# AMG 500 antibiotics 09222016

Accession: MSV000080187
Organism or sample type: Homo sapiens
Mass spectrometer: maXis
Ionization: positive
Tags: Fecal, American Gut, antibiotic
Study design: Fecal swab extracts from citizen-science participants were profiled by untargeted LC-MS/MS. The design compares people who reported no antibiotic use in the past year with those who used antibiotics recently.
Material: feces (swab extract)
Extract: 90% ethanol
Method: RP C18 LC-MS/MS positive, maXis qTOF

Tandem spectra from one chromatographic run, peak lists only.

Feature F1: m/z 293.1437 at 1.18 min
- 293.1440:100
- 136.0744:13
- 89.0620:12
- 147.0579:9
- 163.0238:9
- 179.9863:9
- 252.0025:9
- 111.0572:8
- 179.0943:8
- 142.0662:8
- 247.0545:8
- 233.0663:8
- 284.0400:7
- 189.1013:7
- 196.0894:7
- 225.9612:7
- 181.0359:7
- 238.0354:6
- 251.0738:6
- 256.9964:6
- 291.1841:6
- 204.9456:6
- 247.1402:5
- 124.0746:5
- 165.0262:5
- 159.0277:5
- 255.1897:5
- 207.0540:5

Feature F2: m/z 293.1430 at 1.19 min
- 293.1429:100
- 251.0761:26
- 252.9622:20
- 233.0732:16
- 271.1245:16
- 277.0808:16
- 181.9949:14
- 248.0466:14
- 161.0457:13
- 183.0751:13
- 148.9816:12
- 174.0713:12
- 213.0054:12
- 215.1610:12
- 163.0251:11
- 269.0903:11
- 291.1927:11
- 79.0557:11
- 258.8258:10
- 149.0345:10
- 223.0551:10
- 144.0031:10
- 196.9840:9
- 268.9903:8
- 238.0725:8
- 283.0127:8
- 139.0748:7
- 250.0353:7

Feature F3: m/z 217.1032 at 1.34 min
- 217.1049:100
- 163.1140:20
- 153.0683:14
- 106.0761:12
- 149.0133:12
- 146.9634:11

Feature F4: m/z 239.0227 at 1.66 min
- 164.0703:100
- 229.0382:26
- 89.0620:24
- 202.9196:14
- 215.9393:13
- 182.9148:12
- 155.9751:11
- 191.0673:11
- 165.0728:11
- 217.0473:10
- 121.0326:9
- 122.0621:9
- 182.1284:9
- 219.9723:9
- 193.9374:9
- 211.0062:7
- 170.9259:7
- 91.0607:6
- 164.1336:4

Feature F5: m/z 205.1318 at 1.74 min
- 205.1296:100
- 178.1187:26
- 158.0791:12
- 135.9708:10
- 182.9838:9
- 201.9921:8
- 141.0519:7
- 186.9563:7
- 203.0172:7
- 181.9521:5

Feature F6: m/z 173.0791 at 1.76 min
- 173.0794:100
- 150.0135:23
- 84.9639:19
- 128.1493:19
- 159.0814:19
- 143.9747:17
- 99.0018:15
- 118.0643:15
- 125.9577:12
- 149.9433:11
- 151.8114:5

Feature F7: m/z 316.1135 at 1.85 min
- 316.1142:100
- 154.0887:38
- 168.0466:25
- 240.9284:19
- 137.0858:17
- 294.2723:17
- 255.9384:16
- 182.0623:14
- 283.1286:14
- 162.0737:13
- 109.0674:13
- 124.0810:13
- 120.0862:12
- 80.0558:12
- 130.0679:12
- 149.0678:12
- 155.0973:12
- 136.0755:11
- 166.0350:11
- 166.0896:11
- 275.1665:11
- 108.0807:11
- 274.0583:11
- 82.0666:10
- 121.0816:10
- 229.0983:10
- 252.2001:10
- 151.0985:9

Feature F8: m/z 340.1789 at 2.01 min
- 340.1801:100
- 89.0598:15
- 265.1024:7
- 338.1729:7
- 133.0881:7
- 149.0818:7
- 201.0815:7
- 164.0911:6
- 163.0240:6
- 338.6660:6
- 137.0457:6
- 93.0747:6
- 155.9947:5
- 229.9898:5
- 227.8914:5
- 323.1572:5
- 158.1163:5
- 273.1330:5
- 337.1581:5
- 320.1369:4
- 233.1169:4
- 268.8614:4
- 181.0530:4
- 250.0815:4
- 256.9103:4
- 134.0636:4
- 227.0067:4
- 283.1912:4

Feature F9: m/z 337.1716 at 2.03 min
- 337.1681:100
- 89.0607:27
- 135.0818:24
- 207.0549:24
- 166.0918:21
- 277.0978:18
- 297.1187:18
- 177.1118:17
- 174.0742:17
- 157.0916:16
- 129.0382:16
- 318.1759:16
- 172.1402:14
- 204.0766:14
- 319.1221:14
- 167.1498:13
- 152.0641:13
- 133.0884:12
- 90.0665:12
- 144.0723:12
- 206.0984:12
- 267.0810:11
- 277.2563:11
- 329.6963:11
- 96.0794:11
- 236.0855:11
- 180.0245:10
- 231.8858:10

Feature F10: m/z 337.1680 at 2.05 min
- 337.1671:100
- 89.0613:27
- 166.0907:24
- 107.0725:23
- 177.1156:20
- 225.0618:18
- 230.1028:17
- 277.0960:16
- 168.1076:15
- 243.1626:14
- 163.0280:13
- 184.1288:13
- 320.1176:13
- 222.1112:11
- 144.0802:11
- 148.0752:11
- 307.2034:11
- 99.0451:11
- 126.0888:11
- 303.1129:11
- 197.0520:10
- 255.0591:10
- 270.9613:10
- 160.1180:10
- 218.1079:10
- 88.9858:10
- 205.0355:10
- 239.1577:10

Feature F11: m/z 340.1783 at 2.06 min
- 340.1783:100
- 89.0616:6
- 99.0459:3
- 210.0249:3
- 215.0918:3
- 338.1731:3
- 317.9560:3
- 175.0789:3
- 301.2661:2
- 146.0946:2
- 197.1345:2
- 237.0356:2
- 283.0984:2
- 298.8871:2
- 320.1868:2
- 80.0563:2
- 87.0455:2
- 284.1773:2
- 335.1080:2
- 123.0572:2
- 219.0796:2
- 248.0360:2
- 122.0644:2
- 336.1721:2
- 313.9211:2
- 133.0846:2
- 333.2509:2
- 311.2648:1

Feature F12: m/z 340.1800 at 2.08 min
- 340.1801:100
- 133.0880:7
- 89.0591:7
- 338.1757:5
- 166.0909:3
- 177.1144:3
- 159.0612:2
- 279.0405:2
- 323.1888:2
- 124.0810:2
- 225.1458:2
- 189.0470:2
- 288.8638:2
- 102.9468:2
- 119.0027:2
- 132.0733:2
- 185.0319:2
- 241.1058:2
- 313.2015:2
- 119.0373:2
- 295.1249:2
- 184.9815:2
- 235.0447:2
- 304.1634:2
- 261.0881:2
- 182.0922:2
- 195.0857:2
- 193.0675:2

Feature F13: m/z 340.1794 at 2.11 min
- 340.1794:100
- 89.0583:14
- 223.1661:3
- 252.0487:3
- 297.1013:3
- 137.8472:3
- 337.6752:3
- 301.1217:3
- 338.6790:3
- 228.0424:3
- 310.2086:3
- 175.0939:2
- 296.1989:2
- 321.1348:2
- 133.0849:2
- 211.1160:2
- 144.0796:2
- 229.9496:2
- 148.0585:2
- 149.0975:2
- 178.1230:2
- 237.9605:2
- 338.1592:2
- 151.1029:2
- 118.1009:2
- 133.0616:2
- 166.9778:2
- 175.0827:2

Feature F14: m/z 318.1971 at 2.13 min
- 316.1123:100
- 168.0482:55
- 89.0611:38
- 133.0882:38
- 177.1086:29
- 149.0692:23
- 134.0473:18
- 124.0787:17
- 80.0562:16
- 137.0786:14
- 136.0767:14
- 283.1350:14
- 154.0884:12
- 169.0527:10
- 166.0298:7
- 268.1150:7
- 138.0863:7
- 316.2108:7
- 150.0719:6
- 196.0925:6
- 284.1365:6
- 134.0920:6
- 109.0957:5
- 240.1137:5
- 132.0753:5
- 155.1028:5
- 165.1087:5
- 151.1075:5

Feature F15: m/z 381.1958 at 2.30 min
- 381.1979:100
- 89.0598:54
- 133.0862:34
- 188.1037:24
- 177.1112:23
- 144.0788:16
- 166.0943:12
- 207.0563:11
- 251.0822:10
- 80.0552:9
- 210.1150:9
- 175.1477:9
- 379.0188:9
- 379.1700:8
- 165.0955:8
- 155.0972:7
- 87.0427:7
- 134.0890:6
- 174.0722:6
- 233.0699:6
- 306.1480:6
- 266.9044:5
- 132.0836:5
- 161.0695:5
- 339.0102:4
- 379.2168:4
- 100.9889:4
- 219.1241:4

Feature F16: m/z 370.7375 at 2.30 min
- 133.0862:100
- 89.0603:84
- 102.0683:22
- 146.0950:21
- 177.1149:20
- 369.1829:19
- 155.0985:16
- 144.0770:16
- 80.0527:13
- 166.0894:13
- 121.0881:12
- 87.0453:12
- 221.1443:9
- 283.1668:8
- 353.2377:7
- 124.0830:7
- 95.0147:7
- 107.0725:7
- 151.0455:7
- 115.0804:7
- 129.0589:7
- 284.1843:7
- 184.1136:6
- 151.9782:6
- 222.1490:6
- 75.0410:6
- 128.0636:6
- 199.1281:6

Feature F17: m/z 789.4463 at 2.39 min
- 789.4421:100
- 785.4991:5
- 349.1831:3
- 400.0840:3
- 89.0598:2
- 787.4332:2
- 769.4826:2
- 596.4241:2
- 438.2356:2
- 642.1193:2
- 205.1093:2
- 397.2497:2
- 90.0650:2
- 424.1275:2
- 485.3091:2
- 520.6531:2
- 137.0599:2
- 311.0919:2
- 331.1702:2
- 335.1156:2
- 134.0897:1
- 177.1149:1
- 141.0585:1
- 451.2872:1
- 611.2821:1
- 787.9232:1
- 481.2739:1
- 512.1746:1

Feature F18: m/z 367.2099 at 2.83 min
- 367.2081:100
- 365.2573:4
- 183.1185:3
- 125.0844:3
- 115.0549:2
- 175.1510:2
- 130.1462:2
- 95.0595:2
- 215.1000:2
- 175.1160:2
- 221.0129:2
- 315.1762:2
- 145.0965:2
- 200.1541:2
- 365.1408:2
- 94.0680:2
- 126.0907:2
- 213.1064:2
- 348.2116:2
- 81.0693:2
- 337.1161:2
- 204.1379:2
- 251.1923:2
- 328.7012:2
- 365.1720:2
- 79.0527:2
- 85.1023:2
- 95.0861:2

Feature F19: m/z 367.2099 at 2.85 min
- 367.2065:100
- 365.2678:16
- 365.1913:14
- 307.1535:12
- 323.2418:12
- 150.0937:11
- 210.1243:9
- 350.2244:8
- 249.1505:8
- 270.9726:8
- 307.1988:8
- 308.1183:8
- 160.1147:7
- 253.0299:7
- 315.0634:7
- 309.2184:7
- 157.1084:7
- 238.1106:7
- 347.2453:7
- 327.3231:7
- 338.0788:7
- 152.0659:6
- 197.1302:6
- 349.2529:6
- 146.0954:6
- 337.2145:6
- 347.2159:6
- 79.0567:6

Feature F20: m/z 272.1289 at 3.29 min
- 272.1308:100
- 201.0542:86
- 135.0461:39
- 171.0427:34
- 115.0560:26
- 143.0501:21
- 161.1306:18
- 173.0602:11
- 202.0613:11
- 135.1168:8
- 159.0434:6
- 145.1119:5
- 201.1621:5
- 172.0506:5
- 215.0798:4
- 113.1167:4
- 105.0714:4
- 252.2054:3
- 97.1034:3
- 120.0807:3
- 215.1848:3
- 187.1508:3
- 188.1019:3
- 159.1175:3
- 181.0765:3

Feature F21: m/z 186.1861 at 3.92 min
- 186.1872:100
- 159.0226:6
- 131.0802:5
- 179.9782:5

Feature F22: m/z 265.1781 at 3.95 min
- 265.1756:100
- 133.1021:19
- 149.1344:17
- 93.0705:15
- 84.0865:13
- 193.1030:11
- 81.0733:9
- 95.0851:9
- 210.1026:8
- 246.1592:8
- 173.1308:7
- 137.0975:6

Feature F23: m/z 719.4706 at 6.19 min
- 719.4700:100
- 717.4759:34
- 552.5354:5
- 326.3071:2
- 135.1167:1
- 341.2167:1
- 716.5316:1
- 117.0909:1
- 464.2933:1
- 311.2937:1

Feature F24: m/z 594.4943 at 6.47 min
- 311.2944:100
- 594.4945:85
- 312.2978:14
- 549.4332:13
- 95.0847:7
- 133.0850:7
- 591.3761:6
- 545.0125:5
- 187.1493:4
- 145.1009:4
- 166.0529:4
- 592.4100:4
- 592.4463:4
- 322.1738:4
- 331.2156:3
- 135.0798:3
- 177.1093:3
- 97.1018:3

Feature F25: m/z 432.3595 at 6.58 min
- 414.3502:100
- 151.0757:81
- 415.3519:31
- 150.0684:17
- 191.1073:13
- 386.3466:10
- 152.0819:10
- 416.3551:5
- 203.1060:4
- 123.0810:4
- 122.0731:4
- 95.0851:4
- 177.0897:4
- 413.3388:3
- 358.3510:3

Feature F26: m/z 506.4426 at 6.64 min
- 311.2965:100
- 312.2965:16
- 506.4391:10
- 283.2688:8
- 291.2284:4
- 461.3900:4
- 259.2466:3
- 504.4283:3
- 151.0458:3
- 166.0870:3
- 301.2615:3

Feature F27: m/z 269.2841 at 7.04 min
- 97.1020:100
- 111.1151:97
- 83.0871:65
- 125.1306:46
- 99.1212:18
- 177.1312:14
- 226.2561:14
- 214.2141:13
- 139.1507:11
- 74.9661:8
- 98.9894:5

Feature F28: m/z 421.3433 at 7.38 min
- 98.9851:100
- 419.3289:14
- 163.1120:11
- 93.0692:8
- 164.1135:8
- 116.9942:7
- 84.0523:5
- 85.0652:5
- 177.0747:4
- 192.0913:4
- 251.1803:4
- 83.0521:4
- 105.0693:4
- 188.1121:4
- 119.0826:4
- 145.1029:4
- 193.1602:4
- 121.1022:4
- 173.1301:4
- 206.0766:4
- 211.1407:4
- 116.0701:3
- 149.1292:3
- 161.0787:3
- 165.0908:3
- 109.1038:3
- 418.3722:3
- 183.1697:3

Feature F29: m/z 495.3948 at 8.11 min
- 98.9849:100
- 116.9946:12
- 267.1762:8
- 264.2655:7

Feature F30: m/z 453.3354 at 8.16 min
- 453.3335:100
- 187.0355:78
- 98.9859:19
- 188.0426:10
- 451.3781:8
- 451.4168:6
- 197.0995:4
- 116.9900:3
- 88.8806:3
- 185.0985:3
- 205.0449:3
- 137.0582:3
- 434.3667:2
- 449.2874:2
- 189.0389:2
- 311.2709:2
- 139.1127:2
- 339.3023:2

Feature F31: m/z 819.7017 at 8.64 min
- 385.3473:100
- 98.9852:69
- 386.3510:27
- 435.3615:24
- 109.0663:12
- 267.1713:10
- 97.0661:8
- 283.2641:7
- 436.3662:5
- 367.3365:4
- 116.9962:4
- 311.2943:4

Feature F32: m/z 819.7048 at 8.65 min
- 385.3471:100
- 98.9851:70
- 435.3607:24
- 386.3502:24
- 267.1732:15
- 109.0661:15
- 97.0650:8
- 436.3659:5
- 387.3492:5
- 116.9968:4

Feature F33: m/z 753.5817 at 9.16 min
- 753.5872:100
- 750.6301:18
- 749.6281:17
- 751.6302:4
- 135.1169:4
- 431.3931:3
- 751.5690:3
- 108.0882:3
- 157.1061:3
- 189.1230:3
- 256.2397:3
- 284.2740:3
- 163.0764:3
- 283.2681:3
- 219.2082:2
- 117.0906:2
- 311.2924:2
- 497.3412:2
- 225.1727:2
- 316.2869:2
- 80.0602:2
- 255.2432:2
- 413.3794:2
- 705.6071:2
- 284.2438:2
- 289.1655:2
- 339.3179:2
- 515.4680:2

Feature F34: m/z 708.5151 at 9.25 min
- 663.4573:100
- 495.2664:43
- 664.4520:31
- 496.2699:25
- 439.2050:24
- 327.0804:19
- 292.3102:13
- 383.1440:10
- 440.2245:9
- 551.3248:9
- 607.3901:9
- 608.3954:8
- 665.4634:7
- 552.3365:7
- 251.0441:7
- 197.8976:5
- 356.2850:5
- 689.6976:5
- 704.4888:5
- 98.9840:5
- 394.2669:4
- 82.0651:4
- 392.3092:4
- 416.2317:4
- 200.1444:4
- 264.2785:4
- 295.2334:4
- 688.6960:4

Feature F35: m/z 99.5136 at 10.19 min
- 97.0103:100
- 88.0055:67
- 96.0105:29
- 95.9479:15

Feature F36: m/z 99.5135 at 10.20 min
- 97.0109:100
- 96.0104:33
- 88.0050:29
- 87.0055:19
- 98.0091:11
- 89.0038:5
- 88.0248:5
- 78.9986:4

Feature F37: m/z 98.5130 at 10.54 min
- 87.0059:100
- 98.5141:27
- 96.0106:26

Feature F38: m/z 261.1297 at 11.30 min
- 261.1283:100
- 248.8902:16
- 111.1169:11
- 165.9698:11
- 256.0598:10
- 149.9839:9
- 231.9073:8
- 214.9311:7
- 254.8862:7

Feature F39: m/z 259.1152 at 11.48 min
- 259.1170:100
- 236.8840:13
- 174.0987:12
- 196.0548:4

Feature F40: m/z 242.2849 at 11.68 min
- 242.2823:100
- 242.3119:16
- 242.2476:14

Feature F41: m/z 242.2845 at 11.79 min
- 242.2833:100
- 85.1019:14

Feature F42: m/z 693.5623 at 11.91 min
- 693.5649:100
- 552.5276:12
- 552.5700:5
- 553.5383:5
- 308.2946:4
- 283.2679:4
- 691.4504:3
- 259.8539:3
- 554.5477:2
- 690.6169:2
- 679.5807:2
- 215.1877:2
- 551.5055:2
- 331.2016:2
- 691.5638:2
- 255.7150:2
- 242.2009:2
- 284.3015:2
- 691.8679:2
- 145.0854:2
- 250.1859:2
- 285.1876:2
- 553.4256:2
- 255.2117:2
- 397.3147:2
- 383.3076:2
- 138.0943:2
- 138.1328:2

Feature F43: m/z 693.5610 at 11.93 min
- 693.5663:100
- 552.5352:12
- 553.5433:3
- 554.5375:2
- 691.4631:2
- 691.6175:2
- 411.3234:1
- 137.1314:1
- 691.5484:1
- 326.3069:1
- 255.2325:1
- 187.1427:1
- 256.2214:1
- 273.1978:1
- 283.2587:1
- 248.9129:1
- 250.2546:1
- 383.3777:1
- 108.0896:1
- 176.7994:1
- 253.1619:1
- 516.5229:1
- 159.1134:1
- 549.4839:1
- 309.2838:1
- 265.1806:1
- 322.2484:1
- 242.2908:1

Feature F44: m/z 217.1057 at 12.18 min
- 217.1040:100
- 175.1006:11
- 176.1377:11
- 175.1198:9
- 201.1845:9

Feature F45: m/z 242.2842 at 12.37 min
- 242.2867:100
- 202.0859:11
- 231.8946:5

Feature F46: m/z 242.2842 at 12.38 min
- 242.2814:100
- 85.1009:8
- 218.8780:5

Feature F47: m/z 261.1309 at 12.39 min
- 261.1278:100
- 231.8944:16
- 200.1755:13
- 144.0554:13
- 165.1517:11
- 218.8878:9
- 232.9001:6
- 229.2845:4

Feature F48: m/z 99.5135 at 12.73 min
- 97.0104:100
- 87.0004:31
- 89.0075:25
- 74.9367:19
- 96.0107:11

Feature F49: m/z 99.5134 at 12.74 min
- 97.0109:100
- 87.0046:57
- 88.0052:27
- 96.0131:27
